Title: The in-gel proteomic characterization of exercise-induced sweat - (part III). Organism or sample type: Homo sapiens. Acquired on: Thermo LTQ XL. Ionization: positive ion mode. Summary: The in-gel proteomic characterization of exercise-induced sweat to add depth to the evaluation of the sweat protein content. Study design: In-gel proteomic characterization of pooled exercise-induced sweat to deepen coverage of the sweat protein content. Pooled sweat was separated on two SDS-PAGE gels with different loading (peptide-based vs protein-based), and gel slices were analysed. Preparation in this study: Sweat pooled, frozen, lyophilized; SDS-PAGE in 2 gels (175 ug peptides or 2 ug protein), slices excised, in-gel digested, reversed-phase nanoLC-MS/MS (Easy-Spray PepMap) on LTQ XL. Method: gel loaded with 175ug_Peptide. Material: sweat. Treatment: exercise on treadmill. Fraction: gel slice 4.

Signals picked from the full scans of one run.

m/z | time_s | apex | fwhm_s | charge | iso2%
410.913 | 741 | 4.4e3 | 41 | - | -
763.798 | 741 | 4.3e3 | 49 | - | -
615.829 | 741 | 4.0e3 | 58 | - | -
793.819 | 747 | 6.7e3 | 35 | - | -
568.871 | 747 | 4.6e3 | 31 | - | -
718.834 | 747 | 3.7e3 | 38 | - | -
858.751 | 747 | 3.5e3 | 40 | - | -
816.846 | 748 | 6.2e3 | 31 | - | -
454.901 | 748 | 6.1e3 | 63 | - | -
849.739 | 748 | 5.5e3 | 44 | - | -
517.844 | 748 | 5.2e3 | 43 | - | -
1199.706 | 748 | 4.9e3 | 19 | - | -
969.741 | 748 | 4.2e3 | 29 | - | -
842.820 | 748 | 3.5e3 | 40 | - | -
590.868 | 748 | 3.0e3 | 67 | - | -
814.817 | 753 | 7.1e3 | 28 | - | -
838.796 | 753 | 6.7e3 | 18 | - | -
494.849 | 753 | 5.9e3 | 34 | - | -
470.885 | 753 | 5.1e3 | 50 | - | -
738.821 | 753 | 4.6e3 | 29 | - | -
486.801 | 753 | 4.1e3 | 63 | - | -
714.858 | 753 | 3.8e3 | 55 | - | -
992.761 | 755 | 5.4e3 | 16 | - | -
1177.718 | 755 | 5.2e3 | 33 | - | -
634.804 | 755 | 4.7e3 | 54 | - | -
982.731 | 755 | 4.7e3 | 41 | - | -
990.742 | 755 | 4.0e3 | 16 | - | -
1027.695 | 755 | 3.6e3 | 6 | - | -
726.852 | 756 | 6.0e3 | 29 | - | -
431.858 | 756 | 5.5e3 | 38 | - | -
832.764 | 756 | 4.9e3 | 12 | - | -
1063.732 | 756 | 4.9e3 | 21 | - | -
570.866 | 756 | 4.3e3 | 33 | - | -
984.770 | 758 | 7.1e3 | 98 | - | -
661.823 | 758 | 6.1e3 | 54 | - | -
598.870 | 758 | 5.5e3 | 71 | - | -
568.826 | 758 | 5.1e3 | 14 | - | -
493.897 | 758 | 5.0e3 | 38 | - | -
1076.762 | 758 | 4.8e3 | 11 | - | -
662.812 | 758 | 4.0e3 | 50 | - | -
810.828 | 758 | 3.9e3 | 13 | - | -
600.865 | 758 | 3.8e3 | 44 | - | -
770.779 | 759 | 6.8e3 | 13 | - | -
405.953 | 759 | 6.4e3 | 29 | - | -
1099.760 | 759 | 6.1e3 | 34 | - | -
596.838 | 759 | 5.1e3 | 43 | - | -
698.784 | 759 | 5.1e3 | 33 | - | -
848.737 | 759 | 4.7e3 | 19 | - | -
574.842 | 759 | 4.2e3 | 21 | - | -
856.786 | 760 | 7.1e3 | 33 | - | -
525.848 | 760 | 4.5e3 | 59 | - | -
582.803 | 760 | 4.2e3 | 53 | - | -
868.781 | 762 | 6.9e3 | 40 | - | -
963.783 | 762 | 5.2e3 | 52 | - | -
628.786 | 765 | 6.5e3 | 76 | - | -
698.828 | 765 | 6.5e3 | 59 | - | -
838.781 | 765 | 6.1e3 | 32 | - | -
660.876 | 765 | 6.0e3 | 59 | - | -
624.848 | 765 | 4.2e3 | 17 | - | -
1120.746 | 767 | 6.3e3 | 55 | - | -
902.734 | 767 | 6.2e3 | 13 | - | -
705.805 | 767 | 5.9e3 | 47 | - | -
577.848 | 767 | 5.2e3 | 13 | - | -
745.749 | 767 | 5.0e3 | 12 | - | -
1156.624 | 767 | 4.5e3 | 16 | - | -
812.765 | 768 | 5.6e3 | 26 | - | -
552.937 | 768 | 5.4e3 | 51 | - | -
1082.780 | 768 | 5.4e3 | 12 | - | -
425.900 | 768 | 5.0e3 | 66 | - | -
850.833 | 769 | 6.8e3 | 56 | - | -
750.784 | 769 | 4.9e3 | 55 | - | -
439.867 | 770 | 6.9e3 | 202 | - | -
680.872 | 770 | 6.9e3 | 47 | - | -
1286.673 | 770 | 6.5e3 | 26 | - | -
1041.741 | 770 | 6.3e3 | 75 | - | -
410.913 | 770 | 5.9e3 | 22 | - | -
356.070 | 770 | 5.0e3 | 13 | - | -
833.767 | 772 | 6.0e3 | 55 | - | -
454.901 | 772 | 6.0e3 | 18 | - | -
622.777 | 772 | 5.0e3 | 17 | - | -
862.827 | 772 | 4.7e3 | 50 | - | -
835.762 | 772 | 4.3e3 | 49 | - | -
360.915 | 772 | 3.9e3 | 13 | - | -
988.740 | 772 | 3.4e3 | 12 | - | -
484.853 | 773 | 5.7e3 | 59 | - | -
544.849 | 773 | 4.5e3 | 14 | - | -
615.829 | 773 | 4.2e3 | 13 | - | -
567.833 | 775 | 7.1e3 | 103 | - | -
1130.704 | 775 | 6.0e3 | 30 | - | -
1064.663 | 775 | 4.6e3 | 15 | - | -
988.784 | 776 | 6.7e3 | 43 | - | -
556.888 | 776 | 6.5e3 | 13 | - | -
1521.921 | 776 | 6.2e3 | 21 | - | -
600.864 | 776 | 4.5e3 | 21 | - | -
374.904 | 779 | 5.2e3 | 99 | - | -
841.779 | 779 | 4.8e3 | 10 | - | -
697.792 | 780 | 5.3e3 | 9 | - | -
442.908 | 782 | 5.7e3 | 49 | - | -
575.848 | 782 | 4.6e3 | 26 | - | -
756.802 | 783 | 5.7e3 | 15 | - | -
832.759 | 783 | 5.2e3 | 10 | - | -
553.854 | 783 | 4.8e3 | 17 | - | -
494.870 | 784 | 5.4e3 | 19 | - | -
854.773 | 784 | 5.1e3 | 21 | - | -
704.801 | 784 | 5.0e3 | 16 | - | -
839.785 | 784 | 4.8e3 | 28 | - | -
816.847 | 786 | 6.8e3 | 46 | - | -
634.803 | 786 | 4.8e3 | 20 | - | -
1235.678 | 788 | 6.4e3 | 12 | - | -
484.853 | 788 | 5.9e3 | 8 | - | -
1030.696 | 788 | 5.0e3 | 32 | - | -
852.773 | 789 | 7.0e3 | 28 | - | -
722.851 | 789 | 7.0e3 | 39 | - | -
861.765 | 789 | 6.5e3 | 11 | - | -
814.817 | 790 | 6.9e3 | 38 | - | -
886.759 | 790 | 6.5e3 | 17 | - | -
1163.671 | 795 | 6.8e3 | 49 | - | -
770.779 | 795 | 6.5e3 | 55 | - | -
868.783 | 795 | 5.9e3 | 27 | - | -
592.819 | 795 | 5.8e3 | 22 | - | -
800.830 | 795 | 5.5e3 | 16 | - | -
442.846 | 795 | 4.3e3 | 16 | - | -
354.895 | 797 | 5.5e3 | 20 | - | -
405.953 | 798 | 6.4e3 | 18 | - | -
545.897 | 798 | 5.7e3 | 16 | - | -
568.871 | 798 | 5.4e3 | 22 | - | -
1041.740 | 798 | 5.1e3 | 32 | - | -
1006.713 | 798 | 4.9e3 | 20 | - | -
849.739 | 803 | 6.8e3 | 25 | - | -
1120.747 | 803 | 6.7e3 | 30 | - | -
827.808 | 803 | 5.6e3 | 16 | - | -
556.888 | 803 | 4.7e3 | 26 | - | -
832.760 | 805 | 6.1e3 | 22 | - | -
1144.660 | 805 | 5.6e3 | 16 | - | -
881.763 | 808 | 7.0e3 | 42 | - | -
956.762 | 808 | 4.8e3 | 23 | - | -
698.829 | 808 | 3.8e3 | 23 | - | -
429.089 | 810 | 6.1e3 | 29 | - | -
709.816 | 813 | 7.0e3 | 78 | - | -
581.891 | 813 | 6.2e3 | 12 | - | -
1027.692 | 813 | 5.4e3 | 25 | - | -
963.785 | 813 | 5.0e3 | 31 | - | -
891.717 | 813 | 4.7e3 | 16 | - | -
410.914 | 813 | 4.2e3 | 18 | - | -
594.853 | 813 | 4.2e3 | 20 | - | -
1147.696 | 814 | 6.9e3 | 66 | - | -
974.817 | 814 | 4.4e3 | 15 | - | -
454.901 | 815 | 6.3e3 | 33 | - | -
1521.912 | 815 | 5.8e3 | 19 | - | -
415.037 | 815 | 5.1e3 | 15 | - | -
470.886 | 816 | 4.9e3 | 43 | - | -
830.783 | 818 | 7.2e3 | 35 | - | -
634.804 | 820 | 6.7e3 | 24 | - | -
959.741 | 820 | 6.3e3 | 25 | - | -
421.004 | 820 | 5.0e3 | 54 | - | -
561.815 | 820 | 3.7e3 | 14 | - | -
1166.670 | 821 | 5.5e3 | 27 | - | -
606.772 | 821 | 5.2e3 | 12 | - | -
540.815 | 821 | 5.0e3 | 29 | - | -
763.798 | 823 | 5.1e3 | 28 | - | -
727.782 | 827 | 6.0e3 | 9 | - | -
720.812 | 827 | 5.9e3 | 18 | - | -
602.847 | 827 | 5.8e3 | 25 | - | -
588.838 | 830 | 6.6e3 | 212 | - | -
403.852 | 830 | 6.0e3 | 30 | - | -
749.767 | 830 | 4.1e3 | 15 | - | -
874.746 | 835 | 6.9e3 | 14 | - | -
742.748 | 835 | 6.7e3 | 20 | - | -
515.891 | 835 | 4.8e3 | 19 | - | -
705.802 | 837 | 5.4e3 | 23 | - | -
838.780 | 837 | 4.9e3 | 12 | - | -
614.810 | 838 | 4.8e3 | 22 | - | -
845.790 | 838 | 3.7e3 | 14 | - | -
578.883 | 841 | 5.4e3 | 29 | - | -
787.749 | 841 | 5.3e3 | 13 | - | -
590.868 | 841 | 4.0e3 | 13 | - | -
700.825 | 843 | 6.4e3 | 11 | - | -
1521.877 | 844 | 6.0e3 | 13 | - | -
429.090 | 844 | 4.2e3 | 14 | - | -
567.834 | 846 | 6.1e3 | 8 | - | -
875.745 | 846 | 6.0e3 | 15 | - | -
703.809 | 846 | 5.2e3 | 10 | - | -
592.819 | 846 | 4.0e3 | 18 | - | -
582.859 | 848 | 4.4e3 | 10 | - | -
373.900 | 849 | 5.8e3 | 73 | - | -
891.718 | 849 | 3.7e3 | 11 | - | -
828.788 | 849 | 3.3e3 | 7 | - | -
1163.668 | 850 | 6.2e3 | 32 | - | -
535.849 | 850 | 6.0e3 | 48 | - | -
693.806 | 851 | 4.8e3 | 22 | - | -
421.003 | 853 | 5.2e3 | 10 | - | -
819.720 | 854 | 4.9e3 | 20 | - | -
846.756 | 855 | 5.4e3 | 10 | - | -
734.845 | 855 | 5.2e3 | 8 | - | -
1027.692 | 855 | 4.8e3 | 11 | - | -
702.804 | 856 | 6.8e3 | 130 | - | -
874.745 | 856 | 5.4e3 | 13 | - | -
410.914 | 856 | 4.1e3 | 8 | - | -
881.722 | 859 | 6.4e3 | 26 | - | -
403.852 | 859 | 6.3e3 | 58 | - | -
706.803 | 859 | 6.3e3 | 75 | - | -
553.855 | 861 | 6.5e3 | 48 | - | -
1147.697 | 861 | 4.3e3 | 14 | - | -
614.811 | 863 | 5.4e3 | 15 | - | -
570.827 | 863 | 4.4e3 | 11 | - | -
830.782 | 864 | 4.9e3 | 22 | - | -
713.874 | 864 | 3.5e3 | 17 | - | -
415.037 | 866 | 4.7e3 | 7 | - | -
832.761 | 869 | 6.7e3 | 67 | - | -
703.808 | 869 | 5.6e3 | 17 | - | -
436.871 | 869 | 5.5e3 | 21 | - | -
838.840 | 869 | 4.8e3 | 14 | - | -
517.844 | 869 | 4.3e3 | 12 | - | -
745.786 | 870 | 6.6e3 | 9 | - | -
734.845 | 870 | 6.2e3 | 20 | - | -
356.070 | 872 | 5.7e3 | 35 | - | -
625.784 | 872 | 4.6e3 | 33 | - | -
702.865 | 875 | 5.3e3 | 20 | - | -
878.726 | 875 | 4.0e3 | 15 | - | -
577.899 | 876 | 6.5e3 | 57 | - | -
860.788 | 877 | 6.6e3 | 44 | - | -
775.806 | 877 | 4.3e3 | 12 | - | -
881.762 | 878 | 5.5e3 | 15 | - | -
674.852 | 878 | 4.9e3 | 14 | - | -
727.781 | 878 | 4.1e3 | 15 | - | -
669.784 | 878 | 4.1e3 | 15 | - | -
1011.684 | 880 | 5.2e3 | 11 | - | -
586.877 | 880 | 5.0e3 | 8 | - | -
706.843 | 881 | 5.1e3 | 21 | - | -
1104.773 | 881 | 4.3e3 | 8 | - | -
429.089 | 881 | 3.8e3 | 25 | - | -
911.784 | 883 | 4.4e3 | 18 | - | -
578.822 | 884 | 3.9e3 | 15 | - | -
578.883 | 886 | 4.7e3 | 24 | - | -
819.719 | 886 | 3.3e3 | 10 | - | -
590.853 | 888 | 4.2e3 | 41 | - | -
582.803 | 888 | 3.8e3 | 17 | - | -
745.749 | 888 | 3.7e3 | 26 | - | -
592.819 | 888 | 3.3e3 | 16 | - | -
393.298 | 888 | 2.9e3 | 18 | - | -
705.802 | 890 | 4.9e3 | 39 | - | -
874.745 | 890 | 4.6e3 | 25 | - | -
787.749 | 890 | 4.5e3 | 19 | - | -
620.826 | 892 | 4.7e3 | 34 | - | -
415.037 | 892 | 4.6e3 | 43 | - | -
1008.679 | 892 | 3.6e3 | 17 | - | -
535.850 | 895 | 5.7e3 | 72 | - | -
436.871 | 895 | 4.5e3 | 36 | - | -
770.778 | 895 | 3.9e3 | 24 | - | -
541.789 | 895 | 3.5e3 | 10 | - | -
846.736 | 895 | 3.0e3 | 15 | - | -
587.855 | 895 | 3.0e3 | 15 | - | -
1014.725 | 896 | 4.7e3 | 12 | - | -
683.743 | 896 | 4.4e3 | 20 | - | -
569.825 | 898 | 4.2e3 | 43 | - | -
702.804 | 900 | 5.6e3 | 41 | - | -
775.807 | 900 | 4.5e3 | 21 | - | -
614.810 | 900 | 4.0e3 | 20 | - | -
706.843 | 900 | 4.0e3 | 14 | - | -
362.854 | 901 | 3.9e3 | 14 | - | -
900.737 | 903 | 5.4e3 | 46 | - | -
788.742 | 903 | 3.8e3 | 12 | - | -
745.785 | 903 | 3.6e3 | 26 | - | -
754.806 | 905 | 7.1e3 | 45 | - | -
696.788 | 906 | 5.1e3 | 27 | - | -
360.029 | 906 | 4.8e3 | 11 | - | -
442.908 | 906 | 3.7e3 | 49 | - | -
1092.741 | 908 | 6.1e3 | 20 | - | -
515.891 | 908 | 3.2e3 | 12 | - | -
524.901 | 910 | 4.2e3 | 13 | - | -
421.004 | 911 | 5.9e3 | 55 | - | -
446.827 | 911 | 5.4e3 | 8 | - | -
431.918 | 911 | 5.1e3 | 74 | - | -
709.816 | 911 | 3.0e3 | 17 | - | -
700.826 | 912 | 4.9e3 | 16 | - | -
596.836 | 912 | 2.9e3 | 13 | - | -
738.769 | 914 | 4.4e3 | 11 | - | -
734.844 | 916 | 3.5e3 | 7 | - | -
470.873 | 917 | 5.6e3 | 20 | - | -
874.747 | 917 | 3.2e3 | 8 | - | -
713.794 | 921 | 5.3e3 | 21 | - | -
587.854 | 921 | 3.9e3 | 7 | - | -
907.692 | 921 | 3.5e3 | 10 | - | -
494.850 | 922 | 4.3e3 | 17 | - | -
374.904 | 922 | 3.4e3 | 13 | - | -
750.763 | 923 | 3.8e3 | 35 | - | -
421.863 | 923 | 3.3e3 | 8 | - | -
787.748 | 925 | 5.5e3 | 16 | - | -
848.735 | 925 | 3.2e3 | 15 | - | -
1098.756 | 926 | 4.6e3 | 19 | - | -
400.861 | 926 | 3.2e3 | 8 | - | -
742.747 | 927 | 4.9e3 | 22 | - | -
671.764 | 927 | 3.9e3 | 24 | - | -
738.770 | 927 | 3.6e3 | 11 | - | -
693.808 | 927 | 3.6e3 | 24 | - | -
706.842 | 929 | 4.5e3 | 16 | - | -
392.909 | 929 | 3.1e3 | 16 | - | -
557.832 | 932 | 5.6e3 | 42 | - | -
561.876 | 932 | 4.8e3 | 55 | - | -
696.786 | 932 | 4.2e3 | 22 | - | -
745.748 | 934 | 4.1e3 | 37 | - | -
702.865 | 934 | 3.9e3 | 29 | - | -
897.735 | 936 | 6.0e3 | 13 | - | -
669.785 | 936 | 4.6e3 | 41 | - | -
569.825 | 937 | 4.7e3 | 28 | - | -
860.788 | 937 | 4.2e3 | 21 | - | -
682.899 | 937 | 3.6e3 | 16 | - | -
567.834 | 938 | 3.0e3 | 13 | - | -
586.876 | 940 | 4.2e3 | 29 | - | -
859.805 | 940 | 3.1e3 | 12 | - | -
533.810 | 940 | 2.3e3 | 16 | - | -
421.004 | 941 | 5.5e3 | 25 | - | -
844.815 | 941 | 3.7e3 | 20 | - | -
724.813 | 945 | 3.2e3 | 19 | - | -
362.854 | 945 | 3.2e3 | 30 | - | -
881.763 | 948 | 4.1e3 | 14 | - | -
891.718 | 948 | 3.6e3 | 23 | - | -
570.827 | 948 | 3.2e3 | 11 | - | -
706.803 | 950 | 4.1e3 | 30 | - | -
535.850 | 951 | 5.2e3 | 18 | - | -
900.737 | 951 | 5.0e3 | 21 | - | -
403.852 | 951 | 4.7e3 | 33 | - | -
738.770 | 956 | 4.3e3 | 14 | - | -
392.909 | 956 | 4.0e3 | 26 | - | -
631.801 | 956 | 3.8e3 | 15 | - | -
627.823 | 959 | 3.6e3 | 19 | - | -
705.801 | 959 | 3.0e3 | 12 | - | -
356.070 | 962 | 3.6e3 | 72 | - | -
614.810 | 963 | 2.8e3 | 21 | - | -
702.864 | 964 | 3.5e3 | 11 | - | -
360.029 | 964 | 3.0e3 | 5 | - | -
553.855 | 966 | 4.9e3 | 8 | - | -
763.800 | 966 | 3.1e3 | 20 | - | -
634.803 | 968 | 3.7e3 | 26 | - | -
978.754 | 969 | 3.6e3 | 33 | - | -
706.842 | 969 | 2.7e3 | 12 | - | -
352.898 | 970 | 5.1e3 | 22 | - | -
848.794 | 970 | 4.4e3 | 37 | - | -
720.812 | 970 | 2.9e3 | 12 | - | -
487.824 | 971 | 4.1e3 | 72 | - | -
442.847 | 971 | 2.8e3 | 7 | - | -
625.785 | 972 | 4.7e3 | 35 | - | -
400.985 | 973 | 4.9e3 | 89 | - | -
750.763 | 973 | 4.3e3 | 29 | - | -
421.862 | 973 | 3.5e3 | 18 | - | -
362.853 | 974 | 3.2e3 | 5 | - | -
842.777 | 976 | 3.4e3 | 14 | - | -
682.891 | 976 | 3.1e3 | 13 | - | -
606.772 | 977 | 4.6e3 | 36 | - | -
360.029 | 979 | 4.5e3 | 39 | - | -
590.854 | 979 | 4.0e3 | 18 | - | -
742.748 | 982 | 2.9e3 | 15 | - | -
639.833 | 984 | 3.7e3 | 24 | - | -
587.854 | 986 | 3.6e3 | 22 | - | -
823.765 | 986 | 3.1e3 | 14 | - | -
376.887 | 987 | 4.0e3 | 22 | - | -
454.902 | 988 | 6.0e3 | 20 | - | -
884.763 | 988 | 3.3e3 | 7 | - | -
705.800 | 990 | 3.0e3 | 10 | - | -
764.762 | 990 | 2.8e3 | 7 | - | -
654.805 | 991 | 3.4e3 | 14 | - | -
962.782 | 992 | 3.7e3 | 21 | - | -
602.847 | 994 | 2.3e3 | 13 | - | -
429.090 | 1001 | 5.3e3 | 58 | - | -
432.895 | 1001 | 2.0e3 | 9 | - | -
842.778 | 1002 | 3.5e3 | 7 | - | -
442.908 | 1002 | 2.5e3 | 8 | - | -
627.822 | 1003 | 3.7e3 | 7 | - | -
645.850 | 1004 | 4.8e3 | 18 | - | -
625.784 | 1004 | 4.4e3 | 16 | - | -
577.900 | 1004 | 3.0e3 | 16 | - | -
761.760 | 1007 | 6.0e3 | 29 | - | -
403.852 | 1008 | 3.8e3 | 17 | - | -
421.004 | 1010 | 6.8e3 | 21 | - | -
569.825 | 1010 | 3.0e3 | 26 | - | -
352.898 | 1011 | 2.9e3 | 7 | - | -
700.825 | 1011 | 2.8e3 | 16 | - | -
551.356 | 1013 | 2.0e3 | 9 | - | -
706.803 | 1015 | 4.7e3 | 17 | - | -
772.771 | 1017 | 2.2e3 | 14 | - | -
712.821 | 1019 | 2.4e3 | 11 | - | -
639.833 | 1020 | 2.9e3 | 7 | - | -
470.874 | 1022 | 3.4e3 | 23 | - | -
645.850 | 1026 | 3.7e3 | 22 | - | -
498.828 | 1028 | 3.0e3 | 13 | - | -
832.823 | 1030 | 3.8e3 | 15 | - | -
470.874 | 1040 | 4.9e3 | 169 | - | -
535.850 | 1042 | 3.4e3 | 16 | - | -
440.870 | 1043 | 4.3e3 | 39 | - | -
400.985 | 1044 | 3.0e3 | 26 | - | -
606.772 | 1044 | 3.0e3 | 19 | - | -
376.888 | 1050 | 3.4e3 | 29 | - | -
430.854 | 1055 | 3.9e3 | 22 | - | -
625.784 | 1067 | 3.3e3 | 17 | - | -
708.841 | 1077 | 5.7e3 | 20 | - | -
761.759 | 1077 | 4.3e3 | 35 | - | -
356.070 | 1077 | 4.1e3 | 31 | - | -
627.209 | 1081 | 3.8e3 | 38 | - | -
1159.820 | 1088 | 3.5e3 | 34 | - | -
1556.159 | 1090 | 6.7e3 | 51 | - | -
